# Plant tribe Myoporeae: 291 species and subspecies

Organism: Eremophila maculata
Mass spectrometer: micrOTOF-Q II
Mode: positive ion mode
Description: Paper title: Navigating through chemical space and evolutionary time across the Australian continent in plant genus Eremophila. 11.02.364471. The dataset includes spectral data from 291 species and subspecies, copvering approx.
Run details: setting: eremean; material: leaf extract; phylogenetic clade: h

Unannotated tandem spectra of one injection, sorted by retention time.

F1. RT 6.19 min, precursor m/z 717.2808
vs [above 60% of base peak]	175.0758 235.0974
s [25-60%]	137.0603 205.0860 341.1351
m [5-25%]	187.0734 189.0925 206.0896 236.0990 323.1203 342.1441
w [below 5%]	138.0654 153.0560 176.0788 217.0857 291.1057 311.1333

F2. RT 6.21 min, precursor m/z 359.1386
vs [above 60% of base peak]	137.0586
s [25-60%]	175.0775 187.0739 270.0862 291.0996
m [5-25%]	151.0469 177.0636 189.0871 199.0833 251.1096 264.1071 271.0922 279.1029 283.0929 296.1027 297.1082 311.1308 323.1276

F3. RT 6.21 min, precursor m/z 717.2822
vs [above 60% of base peak]	175.0746 235.0970
s [25-60%]	137.0605 205.0867 341.1382
m [5-25%]	187.0754 189.0928 206.0891 217.0887 236.0993 311.1273 323.1299 342.1441
w [below 5%]	153.0564 176.0785 271.1007 291.0980

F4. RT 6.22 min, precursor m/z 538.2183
vs [above 60% of base peak]	137.0592 175.0765
s [25-60%]	205.0846 235.0956
m [5-25%]	85.0292 138.0649 145.0520 153.0505 176.0831 187.0748 189.0901 206.0856 236.1019 291.1000 311.1348 341.1343 342.1375 357.1274

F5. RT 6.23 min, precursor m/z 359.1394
vs [above 60% of base peak]	137.0611
s [25-60%]	175.0755 187.0788 270.0913 271.0938 291.0988
m [5-25%]	138.0660 151.0433 189.0954 211.0828 217.0885 239.0686 259.0807 263.1042 279.1040 283.1050 292.1062 323.1231

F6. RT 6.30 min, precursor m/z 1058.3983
vs [above 60% of base peak]	235.0979 538.2266
s [25-60%]	539.2362
m [5-25%]	137.0578 180.0893 205.0872 236.0999 341.1334 342.1448 359.1450 539.3499
w [below 5%]	163.0547 175.0811 296.1786 323.1347 540.2383 821.3328

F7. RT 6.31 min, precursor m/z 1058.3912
vs [above 60% of base peak]	235.0963 538.2261
m [5-25%]	137.0596 180.0909 236.1002 341.1367 342.1411 359.1503 360.1421 539.2394 540.2391
w [below 5%]	103.0991 175.0737 205.0784 237.0830 323.1173 376.1636

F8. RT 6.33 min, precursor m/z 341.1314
vs [above 60% of base peak]	137.0595
s [25-60%]	291.1025
m [5-25%]	138.0654 175.0757 187.0758 189.0902 211.0770 231.0818 239.0725 248.0845 251.1069 263.1060 270.0882 271.0967 279.1024 292.1065 308.1015 323.1262

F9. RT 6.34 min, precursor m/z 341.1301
vs [above 60% of base peak]	137.0605
s [25-60%]	187.0754 291.1006
m [5-25%]	175.0758 189.0914 211.0774 217.0895 231.0804 239.0684 248.0817 251.1062 263.1067 270.0869 271.0973 276.0813 279.1027 292.1071 323.1255

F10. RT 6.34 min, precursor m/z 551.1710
vs [above 60% of base peak]	177.0553
m [5-25%]	178.0580 195.0673 321.0926 339.1087

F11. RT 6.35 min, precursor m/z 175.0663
vs [above 60% of base peak]	115.0551
s [25-60%]	89.0386 131.0488 132.0569 160.0527
m [5-25%]	91.0540 103.0542 104.0638 116.0638 117.0337 117.0669 128.0669 144.0561 155.0585 161.0535
w [below 5%]	77.0377 105.0329 129.0716

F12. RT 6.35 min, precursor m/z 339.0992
vs [above 60% of base peak]	137.0597
s [25-60%]	263.1076 291.1027
m [5-25%]	161.0593 175.0767 177.0545 187.0757 211.0721 231.0774 239.0726 248.0812 251.1059 255.0638 259.0761 270.0881 271.0950 279.1043 323.1226

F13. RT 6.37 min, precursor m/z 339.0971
vs [above 60% of base peak]	137.0598
s [25-60%]	177.0546 187.0768 291.1006
m [5-25%]	145.0299 157.0670 175.0759 217.0873 231.0835 239.0750 251.1105 259.0783 263.1077 270.0892 271.1002 276.0793 279.1024 292.1187

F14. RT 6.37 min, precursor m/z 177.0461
vs [above 60% of base peak]	89.0389
s [25-60%]	115.0537 117.0349 160.0552
m [5-25%]	91.0538 93.0734 103.0525 106.0425 116.0584 117.0688 118.0407 131.0505 132.0563 134.0372 144.0590 149.0574 161.0566 175.0766

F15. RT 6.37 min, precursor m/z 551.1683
vs [above 60% of base peak]	177.0546
m [5-25%]	178.0566 321.0959 339.1090
w [below 5%]	145.0265 195.0676

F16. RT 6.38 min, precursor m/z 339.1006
vs [above 60% of base peak]	137.0603
s [25-60%]	177.0552
m [5-25%]	145.0295 161.0576 175.0774 187.0782 199.0740 203.0805 239.0706 251.1057 263.1024 270.0845 271.1009 276.0834 279.1065 283.1005 291.0977 292.1096

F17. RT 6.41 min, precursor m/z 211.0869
vs [above 60% of base peak]	81.0705
s [25-60%]	105.0712 109.0654 133.0654
m [5-25%]	77.0411 79.0526 93.0694 95.0834 103.0550 123.0797 161.0554
w [below 5%]	71.0101 82.0770 91.0602 106.0722 107.0508 115.0531 151.0790

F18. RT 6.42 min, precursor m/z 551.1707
vs [above 60% of base peak]	177.0551
m [5-25%]	178.0582 195.0642 321.0970 339.1068
w [below 5%]	145.0288 340.1147

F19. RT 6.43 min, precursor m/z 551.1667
vs [above 60% of base peak]	177.0551
m [5-25%]	178.0576 321.0947 339.1062
w [below 5%]	195.0650

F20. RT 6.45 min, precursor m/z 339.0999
vs [above 60% of base peak]	177.0546
s [25-60%]	145.0283
m [5-25%]	81.0349 85.0305 117.0327 137.0637 178.0568 291.0888
w [below 5%]	86.0327 134.0376 149.0563 175.1196 179.0617 187.0743 239.0726 251.1080 270.1265 279.0952

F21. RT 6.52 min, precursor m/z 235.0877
vs [above 60% of base peak]	175.0764
s [25-60%]	160.0539 187.0751
m [5-25%]	115.0556 117.0690 129.0681 137.0580 143.0488 144.0538 160.0971 172.0545 176.0807 188.0751
w [below 5%]	132.0550 143.1123 145.0601 147.0858 161.0564

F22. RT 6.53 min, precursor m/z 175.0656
vs [above 60% of base peak]	115.0538
s [25-60%]	89.0384 132.0583 144.0551 160.0535
m [5-25%]	78.0459 90.0497 103.0526 104.0614 105.0326 106.0392 116.0591 117.0350 117.0716 128.0613 131.0505 134.0378 161.0605

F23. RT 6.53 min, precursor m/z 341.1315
vs [above 60% of base peak]	137.0584
s [25-60%]	187.0753 291.1018
m [5-25%]	175.0746 177.0537 211.0771 217.0869 231.0845 239.0692 248.0785 259.0733 263.1080 270.0914 271.0944 276.0798 279.0978 292.1024 323.1221

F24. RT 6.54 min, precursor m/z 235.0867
vs [above 60% of base peak]	175.0749
s [25-60%]	160.0532 187.0750
m [5-25%]	115.0553 143.0483 144.0558 172.0537 176.0804
w [below 5%]	116.0616 129.0740 132.0571 137.0618 145.0636 161.0559 188.0741

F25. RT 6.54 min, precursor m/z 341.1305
vs [above 60% of base peak]	137.0598
s [25-60%]	270.0886 291.1074
m [5-25%]	138.0645 145.0291 175.0737 177.0528 187.0758 217.0854 231.0831 239.0678 259.0762 263.1031 264.1140 271.0986 276.0784 292.1029 323.1308

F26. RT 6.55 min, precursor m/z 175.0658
vs [above 60% of base peak]	115.0547
s [25-60%]	89.0390 117.0343 132.0562 160.0521
m [5-25%]	78.0472 91.0521 116.0589 117.0666 119.0473 129.0681 131.0506 134.0342 143.0481 144.0569 149.0559
w [below 5%]	147.0800 155.0624

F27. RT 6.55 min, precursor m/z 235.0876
vs [above 60% of base peak]	175.0765
s [25-60%]	160.0530 187.0765
m [5-25%]	115.0553 117.0702 129.0706 137.0564 143.0506 144.0599 172.0550 176.0786 188.0787
w [below 5%]	145.0609 161.0568

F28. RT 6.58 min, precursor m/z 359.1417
vs [above 60% of base peak]	137.0603
s [25-60%]	187.0752 270.0923 291.1014 323.1263
m [5-25%]	138.0723 151.0517 175.0745 189.0905 217.0884 239.0722 255.0674 256.0761 263.1076 271.0912 283.1109 292.1064 296.1061

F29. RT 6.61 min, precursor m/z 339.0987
vs [above 60% of base peak]	177.0547
s [25-60%]	137.0603 145.0300
m [5-25%]	97.0268 175.0770 178.0573 187.0742 231.0825 239.0713 263.1045 270.0914 271.0993 291.1038 323.1230
w [below 5%]	117.0336 157.0624 259.0741 279.0981

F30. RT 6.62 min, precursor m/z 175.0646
vs [above 60% of base peak]	115.0549 160.0530
s [25-60%]	89.0386 117.0340 132.0583
m [5-25%]	77.0375 78.0463 91.0537 103.0546 114.0456 116.0629 117.0688 131.0488 134.0389 143.0570 144.0597 149.0618 161.0530

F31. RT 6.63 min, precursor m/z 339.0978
vs [above 60% of base peak]	177.0553
s [25-60%]	145.0284
m [5-25%]	117.0335 137.0592 178.0612 270.0925 291.1031
w [below 5%]	97.0293 146.0308 175.0765 187.0740 189.0924 239.0699 263.1052 271.0934

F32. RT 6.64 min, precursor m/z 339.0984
vs [above 60% of base peak]	177.0551
s [25-60%]	145.0276
m [5-25%]	137.0608 178.0581
w [below 5%]	69.0329 97.0273 117.0332 146.0329 187.0739 291.1019

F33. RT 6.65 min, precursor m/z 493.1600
vs [above 60% of base peak]	177.0545
s [25-60%]	339.1069
m [5-25%]	97.0275 121.1011 149.0946 167.1088 178.0585 311.1489 340.1139
w [below 5%]	93.0683 107.0859 145.0280 195.0624 293.1383

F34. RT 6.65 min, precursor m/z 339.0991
vs [above 60% of base peak]	177.0544
s [25-60%]	145.0289
m [5-25%]	97.0296 137.0600 178.0579
w [below 5%]	146.0328

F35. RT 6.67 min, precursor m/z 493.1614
vs [above 60% of base peak]	177.0543
s [25-60%]	339.1060
m [5-25%]	121.1017 149.0954 167.1066 178.0576 311.1476 340.1071
w [below 5%]	145.0286 195.0623

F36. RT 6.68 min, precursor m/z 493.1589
vs [above 60% of base peak]	177.0558
s [25-60%]	339.1061
m [5-25%]	121.1028 149.0933 178.0564 311.1483 340.1091
w [below 5%]	97.0313 167.1033 195.0654

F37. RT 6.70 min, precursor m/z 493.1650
vs [above 60% of base peak]	177.0546
s [25-60%]	339.1062
m [5-25%]	121.1010 178.0573
w [below 5%]	149.0936 167.1098 311.1460 340.1165

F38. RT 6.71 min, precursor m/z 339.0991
vs [above 60% of base peak]	177.0549
s [25-60%]	145.0295
m [5-25%]	178.0585
w [below 5%]	97.0299 117.0360

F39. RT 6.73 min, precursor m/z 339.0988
vs [above 60% of base peak]	177.0550
s [25-60%]	145.0290
m [5-25%]	97.0277 178.0599
w [below 5%]	69.0323 146.0325 149.0585

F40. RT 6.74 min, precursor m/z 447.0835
vs [above 60% of base peak]	271.0588
m [5-25%]	93.0671 149.0925 177.0537 272.0658
w [below 5%]	111.0447 112.0512 189.0444 273.0609

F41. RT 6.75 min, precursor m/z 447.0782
vs [above 60% of base peak]	271.0585
s [25-60%]	272.0564
m [5-25%]	177.0560
w [below 5%]	123.1726

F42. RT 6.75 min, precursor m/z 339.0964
vs [above 60% of base peak]	177.0549
s [25-60%]	145.0284
m [5-25%]	178.0569
w [below 5%]	97.0269 117.0340

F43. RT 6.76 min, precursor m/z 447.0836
vs [above 60% of base peak]	271.0608
m [5-25%]	177.0515 272.0611
w [below 5%]	149.1017

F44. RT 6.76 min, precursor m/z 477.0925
vs [above 60% of base peak]	301.0678
s [25-60%]	121.1035
m [5-25%]	105.0356 109.0248 113.0557 131.0757 149.0980 150.1000 167.1066 177.0524 249.0777 249.1246 267.0797 302.0713 303.0794 311.1504
w [below 5%]	119.0860 128.0351

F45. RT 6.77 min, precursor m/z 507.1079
vs [above 60% of base peak]	331.0806
m [5-25%]	163.0746 177.0592 332.0832 333.0861
w [below 5%]	181.0853 199.0994

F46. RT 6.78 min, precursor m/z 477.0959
vs [above 60% of base peak]	301.0712
m [5-25%]	105.0332 121.1019 123.0435 139.1142 167.1058 177.0547 249.0764 267.0730 302.0820 311.1468
w [below 5%]	85.0237 93.0711 119.0842 149.0960 293.1330 302.1676 303.0880

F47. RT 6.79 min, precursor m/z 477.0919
vs [above 60% of base peak]	301.0720
m [5-25%]	105.0334 113.0571 121.1004 123.1156 149.0973 177.0608 249.0740 267.0880 302.0758
w [below 5%]	93.0690 147.0389 151.0697 163.0438 167.1105 311.1561 325.0779 477.0862

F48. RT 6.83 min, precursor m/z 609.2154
vs [above 60% of base peak]	278.1018
s [25-60%]	251.0906 279.0896
m [5-25%]	107.0483 127.0404 129.0705 135.0409 145.0588 167.0301 269.1037 297.0941 325.0853

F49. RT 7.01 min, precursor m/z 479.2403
vs [above 60% of base peak]	169.1229
s [25-60%]	105.0338 123.1150 127.0380 179.0679 197.0839 249.0754 301.0681 302.0729 331.1735
m [5-25%]	81.0723 113.0620 123.0433 131.0715 149.0798 163.0391 177.0592 267.0867

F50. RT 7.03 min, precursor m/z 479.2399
vs [above 60% of base peak]	169.1225
s [25-60%]	105.0341 123.1159 331.1733
m [5-25%]	81.0702 95.0824 109.0287 113.0606 127.0387 163.0410 170.1255 177.0520 197.0814 249.0784 267.0829 301.0709 302.0768 313.1580

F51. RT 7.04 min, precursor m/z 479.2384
vs [above 60% of base peak]	169.1225
s [25-60%]	123.1161 331.1740
m [5-25%]	81.0716 105.0331 109.0257 113.0620 127.0387 149.0853 151.1144 163.0371 170.1269 179.0704 197.0799 249.0728 267.0870 301.0752 332.1756

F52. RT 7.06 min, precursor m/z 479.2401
vs [above 60% of base peak]	169.1222
s [25-60%]	123.1166 331.1743
m [5-25%]	81.0696 105.0329 113.0598 127.0383 131.0707 141.1282 149.0803 151.1120 163.0376 170.1269 197.0805 249.0903 301.0632 313.1673 332.1758

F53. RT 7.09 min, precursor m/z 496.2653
vs [above 60% of base peak]	169.1235
s [25-60%]	123.1171 331.1728
m [5-25%]	109.0287 113.0595 127.0395 131.0725 141.1274 149.0830 151.1151 170.1250 187.1413 277.1534 295.1579 313.1633 332.1733
w [below 5%]	101.0596 145.0659

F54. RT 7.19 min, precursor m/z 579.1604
vs [above 60% of base peak]	177.0566
s [25-60%]	425.1058
m [5-25%]	109.0255 127.0358 166.0828 178.0596 195.0656 245.0977 303.0949 407.1765 426.1245

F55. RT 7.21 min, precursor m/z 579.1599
vs [above 60% of base peak]	177.0547
s [25-60%]	425.1114
m [5-25%]	127.0422 145.0309 177.1126 178.0592 195.0729 426.1124
w [below 5%]	179.0595 191.0663 321.1017

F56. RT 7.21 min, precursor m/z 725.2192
vs [above 60% of base peak]	177.0562
s [25-60%]	425.1056
m [5-25%]	127.0389 145.0264 178.0548 195.0659 426.1148
w [below 5%]	323.1027 349.0911 383.0952 425.2998 427.1189 571.1446

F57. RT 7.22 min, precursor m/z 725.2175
vs [above 60% of base peak]	177.0546 425.1077
m [5-25%]	178.0581 195.0670 426.1036 571.1521
w [below 5%]	109.0258 579.1482 722.7227

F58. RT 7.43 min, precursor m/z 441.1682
vs [above 60% of base peak]	131.0494
m [5-25%]	132.0546 149.0579 153.1073 275.0814 293.1003 294.1021
w [below 5%]	103.0520 139.0343

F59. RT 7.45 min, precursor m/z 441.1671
vs [above 60% of base peak]	131.0497
m [5-25%]	132.0553 149.0593 275.0929 293.1010 303.1347
w [below 5%]	77.0464 145.0547 161.0715 163.0526 294.0995

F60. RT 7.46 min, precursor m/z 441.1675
vs [above 60% of base peak]	131.0513
m [5-25%]	115.0449 132.0541 149.0566 275.0892 293.1023
w [below 5%]	97.0256 111.1168 129.0608 133.0710 150.0705 361.1923

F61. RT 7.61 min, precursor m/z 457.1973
vs [above 60% of base peak]	191.1418
s [25-60%]	127.0393 161.0580 192.1479 193.0852
m [5-25%]	105.0674 109.0631 109.1107 133.0668 133.1004 145.0483 147.1248 151.0726 159.0375 162.0714 165.1066 179.0702 179.1156

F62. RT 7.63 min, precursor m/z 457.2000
vs [above 60% of base peak]	191.1435
m [5-25%]	85.0267 93.0690 121.0789 133.0638 135.0830 135.1154 145.0413 147.1148 151.0749 161.0591 179.0717 192.1457 193.0839 211.0966 211.1730
w [below 5%]	81.0715 127.0392

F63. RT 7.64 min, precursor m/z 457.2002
vs [above 60% of base peak]	191.1445
m [5-25%]	69.0345 85.0277 87.0060 105.0185 121.0647 127.0381 133.0667 133.0991 135.0833 147.1176 161.0598 173.1352 179.0663 192.1524 193.0855 211.0941 211.1702

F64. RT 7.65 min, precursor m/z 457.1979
vs [above 60% of base peak]	191.1432
m [5-25%]	121.0629 133.0636 133.0987 147.1151 149.1322 151.0795 161.0580 173.1362 192.1444 193.0909 211.1690
w [below 5%]	85.0277 107.0824 127.0384 135.0859 193.1568 209.1546

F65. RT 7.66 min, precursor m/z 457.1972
vs [above 60% of base peak]	191.1445
m [5-25%]	93.0700 105.0150 109.0314 121.0663 127.0391 133.0643 147.1155 149.1338 161.0638 173.1284 175.1490 179.0688 192.1473 193.0865 193.1599 211.1705
w [below 5%]	107.0859

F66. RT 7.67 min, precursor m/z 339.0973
vs [above 60% of base peak]	177.0548
s [25-60%]	145.0303
m [5-25%]	69.0339 85.0273 97.0301 117.0305 178.0560 281.1273
w [below 5%]	81.0325 97.0590 146.0316 209.1144 215.0449

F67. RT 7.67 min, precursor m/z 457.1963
vs [above 60% of base peak]	191.1442
m [5-25%]	121.0953 127.0399 133.0694 145.0486 147.1183 149.0965 149.1351 159.0269 161.0626 163.1450 192.1474 193.1545 211.1708
w [below 5%]	109.0484 173.1304 179.0772 193.0896

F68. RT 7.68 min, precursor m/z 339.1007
vs [above 60% of base peak]	177.0556
s [25-60%]	145.0292
m [5-25%]	81.0344 97.0267 117.0348 123.0417 146.0330 149.0561 159.0336 178.0600
w [below 5%]	186.9811 189.2000 323.1392

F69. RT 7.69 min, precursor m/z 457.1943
vs [above 60% of base peak]	191.1440
s [25-60%]	211.1705
m [5-25%]	97.0682 121.0649 121.1048 123.0793 127.0395 133.0625 133.0992 145.0508 147.1183 149.1305 175.1432 179.0715 192.1429 193.0791 193.1600
w [below 5%]	135.0806

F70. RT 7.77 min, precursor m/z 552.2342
vs [above 60% of base peak]	137.0606 175.0769 189.0907
s [25-60%]	85.0290 151.0751 205.0874 219.1012 235.1008 249.1126 337.1417 355.1539
m [5-25%]	187.0784 190.0925 201.0930 284.1034 285.1136 325.1416 356.1519

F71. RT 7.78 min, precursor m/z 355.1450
vs [above 60% of base peak]	137.0596 284.1050
s [25-60%]	151.0755 201.0907 231.1004 254.0912 269.0825 285.1105 291.1010 306.1236
m [5-25%]	188.0843 270.0855 274.0987 297.1158 305.1169 307.1263 322.1184 337.1422

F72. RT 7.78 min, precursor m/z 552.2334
vs [above 60% of base peak]	175.0746 189.0914 355.1528
s [25-60%]	137.0604 151.0755 201.0915 205.0891 219.1024 235.0974 249.1143 337.1469
m [5-25%]	85.0271 145.0499 180.0918 187.0760 203.1035 231.1005 285.1120

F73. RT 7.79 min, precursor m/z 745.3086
vs [above 60% of base peak]	235.0970 249.1116 355.1538
s [25-60%]	137.0601 175.0761 189.0920 205.0859 219.1017 337.1445
m [5-25%]	151.0788 190.1018 201.0903 231.1035 250.1175 284.1035 285.1089 338.1487 356.1566

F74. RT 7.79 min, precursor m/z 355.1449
vs [above 60% of base peak]	137.0603 201.0896 284.1046
s [25-60%]	151.0755 231.1014 254.0937 269.0777 270.0898 285.1108 291.0982 297.1101 305.1177 306.1245 322.1192
m [5-25%]	188.0847 294.1255 307.1240 337.1454
